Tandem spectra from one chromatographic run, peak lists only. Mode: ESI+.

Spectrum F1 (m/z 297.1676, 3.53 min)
- 65.047:62
- 80.948:166
- 82.945:76
- 91.893:108
- 106.951:71
- 111.044:68
- 119.995:65
- 123.080:146
- 141.856:69
- 178.786:95
- 230.956:91
- 261.108:101
- 273.102:202
- 275.058:145
- 297.168:999

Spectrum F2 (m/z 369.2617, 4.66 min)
- 53.994:54
- 57.070:57
- 81.070:103
- 103.941:67
- 109.101:122
- 169.871:58
- 182.154:153
- 263.122:64
- 352.422:66
- 359.092:65
- 369.262:999

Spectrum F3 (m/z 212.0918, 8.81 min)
- 55.935:345
- 80.050:432
- 81.034:445
- 83.049:322
- 84.081:269
- 88.076:886
- 98.060:338
- 106.097:320
- 111.044:447
- 123.984:283
- 134.060:372
- 148.076:460
- 149.071:604
- 155.190:302
- 156.069:510
- 157.076:373
- 166.086:667
- 171.077:320
- 183.913:619
- 184.063:423
- 184.087:452
- 184.133:333
- 185.071:501
- 191.955:358
- 194.082:708
- 195.077:674
- 195.113:428
- 212.092:999

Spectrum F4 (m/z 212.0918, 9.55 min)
- 81.034:730
- 81.070:338
- 88.076:752
- 91.891:295
- 95.086:334
- 108.970:328
- 111.044:455
- 128.044:284
- 134.061:620
- 148.076:385
- 149.071:773
- 149.096:385
- 153.066:324
- 156.992:293
- 166.087:446
- 177.102:463
- 185.071:999
- 194.082:909
- 195.076:604
- 212.091:675

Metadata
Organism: Homo sapiens
Mass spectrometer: Q Exactive
Material: human milk
Tags: Human milk, Breastmilk
MassIVE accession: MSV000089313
